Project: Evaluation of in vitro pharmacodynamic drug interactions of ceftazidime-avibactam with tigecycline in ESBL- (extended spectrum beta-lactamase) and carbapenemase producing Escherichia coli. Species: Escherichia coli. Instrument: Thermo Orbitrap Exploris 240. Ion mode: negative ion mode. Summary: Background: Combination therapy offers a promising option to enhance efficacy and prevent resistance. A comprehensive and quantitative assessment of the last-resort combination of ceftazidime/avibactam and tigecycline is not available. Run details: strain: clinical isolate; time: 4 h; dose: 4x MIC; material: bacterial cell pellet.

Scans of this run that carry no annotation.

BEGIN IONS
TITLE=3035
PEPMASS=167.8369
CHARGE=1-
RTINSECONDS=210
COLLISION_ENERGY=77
167.8371 122
142.2056 44
132.8682 999
118.2717 46
63.7031 41
58.4231 46
END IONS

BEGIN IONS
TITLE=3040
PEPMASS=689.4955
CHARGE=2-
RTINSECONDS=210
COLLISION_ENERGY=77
750.3486 76
256.2367 266
255.2326 419
254.2209 715
253.2176 999
159.8991 72
END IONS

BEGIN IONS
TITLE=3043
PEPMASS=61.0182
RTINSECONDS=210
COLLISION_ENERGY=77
61.0182 999
END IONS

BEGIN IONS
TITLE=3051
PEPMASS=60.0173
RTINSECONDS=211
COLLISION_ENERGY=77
60.0173 999
END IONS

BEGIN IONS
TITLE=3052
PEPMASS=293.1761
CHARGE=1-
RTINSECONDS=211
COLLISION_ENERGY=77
274.8811 87
236.1057 620
221.1549 999
220.1473 533
192.1165 48
96.9607 34
71.0141 66
END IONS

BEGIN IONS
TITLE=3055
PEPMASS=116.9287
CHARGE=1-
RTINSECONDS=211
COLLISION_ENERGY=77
116.9287 999
99.9258 358
71.0505 36
59.0137 42
44.0255 33
END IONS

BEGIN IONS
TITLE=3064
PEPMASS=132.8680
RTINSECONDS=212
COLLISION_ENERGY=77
132.8681 999
95.0482 20
92.0258 22
65.0145 48
63.0942 20
END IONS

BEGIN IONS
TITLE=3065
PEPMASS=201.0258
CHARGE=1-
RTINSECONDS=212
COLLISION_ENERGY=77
188.4124 132
163.8912 119
90.2218 116
69.7795 139
59.0140 999
END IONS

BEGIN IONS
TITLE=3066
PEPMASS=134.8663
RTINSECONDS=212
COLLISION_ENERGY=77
134.8656 999
99.9258 60
48.9164 23
END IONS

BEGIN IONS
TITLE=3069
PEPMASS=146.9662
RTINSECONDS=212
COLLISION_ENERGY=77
61.9885 999
END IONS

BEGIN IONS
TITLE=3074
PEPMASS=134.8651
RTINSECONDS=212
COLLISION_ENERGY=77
134.8657 999
99.9258 66
97.0289 33
END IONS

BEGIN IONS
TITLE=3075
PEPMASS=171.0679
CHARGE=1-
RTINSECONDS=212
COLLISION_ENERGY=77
171.0701 999
44.9849 823
END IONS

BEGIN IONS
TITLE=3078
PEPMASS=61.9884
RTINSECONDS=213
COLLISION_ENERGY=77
61.9885 999
45.9935 64
END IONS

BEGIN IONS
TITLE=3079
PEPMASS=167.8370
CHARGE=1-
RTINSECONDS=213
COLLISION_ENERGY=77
167.8385 101
132.8679 999
108.9363 49
98.0345 49
END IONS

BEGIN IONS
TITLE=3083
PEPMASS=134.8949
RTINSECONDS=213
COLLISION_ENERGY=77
134.8948 999
99.9261 143
41.6545 43
40.2872 41
END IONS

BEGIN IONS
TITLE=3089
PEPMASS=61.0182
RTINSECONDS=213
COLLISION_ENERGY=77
61.0182 999
END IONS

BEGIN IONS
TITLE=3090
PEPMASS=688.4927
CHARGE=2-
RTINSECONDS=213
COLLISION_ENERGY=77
281.2485 60
267.2329 52
255.2329 390
253.2174 999
227.2017 42
196.0381 32
END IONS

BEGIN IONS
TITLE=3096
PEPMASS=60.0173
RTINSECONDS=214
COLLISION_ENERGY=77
60.0173 999
END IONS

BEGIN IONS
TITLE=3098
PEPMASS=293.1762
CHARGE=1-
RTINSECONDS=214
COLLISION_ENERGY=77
274.8815 89
236.1055 628
221.1550 999
220.1474 497
192.1165 70
96.9604 41
71.0141 55
END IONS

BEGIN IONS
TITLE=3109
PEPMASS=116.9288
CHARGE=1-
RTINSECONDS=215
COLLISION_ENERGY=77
116.9288 999
99.9260 340
71.0502 42
59.0139 52
END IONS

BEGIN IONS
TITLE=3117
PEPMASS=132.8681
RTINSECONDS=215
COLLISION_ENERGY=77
132.8682 999
106.0414 27
104.9614 28
65.0147 35
64.0950 24
51.0424 21
END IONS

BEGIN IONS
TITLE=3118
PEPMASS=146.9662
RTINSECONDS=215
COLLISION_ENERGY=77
61.9885 999
45.9936 46
END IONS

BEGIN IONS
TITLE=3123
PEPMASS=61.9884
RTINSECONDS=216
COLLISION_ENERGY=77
61.9885 999
45.9935 65
END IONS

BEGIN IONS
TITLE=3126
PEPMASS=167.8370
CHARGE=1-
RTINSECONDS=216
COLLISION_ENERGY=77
167.8367 102
148.3979 75
134.2769 72
132.8683 999
119.7299 79
103.3576 72
94.6762 88
END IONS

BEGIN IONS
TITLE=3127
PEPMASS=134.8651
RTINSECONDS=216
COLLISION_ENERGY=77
134.8657 999
103.0392 19
99.9258 54
71.0649 20
END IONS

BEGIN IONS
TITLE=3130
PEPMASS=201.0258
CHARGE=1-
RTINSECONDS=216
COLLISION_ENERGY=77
196.0741 162
195.1565 149
147.4689 132
82.8147 134
59.0141 999
52.5642 132
END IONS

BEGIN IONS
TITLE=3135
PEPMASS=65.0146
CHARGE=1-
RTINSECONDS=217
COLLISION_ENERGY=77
65.0147 999
58.5115 15
END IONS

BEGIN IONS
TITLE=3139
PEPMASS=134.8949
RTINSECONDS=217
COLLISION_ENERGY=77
134.8947 999
99.9261 163
56.9781 44
45.9055 48
43.9170 44
END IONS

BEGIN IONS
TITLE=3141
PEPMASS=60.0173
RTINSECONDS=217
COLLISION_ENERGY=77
60.0173 999
59.9856 7
END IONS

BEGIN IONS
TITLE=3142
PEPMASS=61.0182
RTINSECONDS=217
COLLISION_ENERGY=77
61.0182 999
END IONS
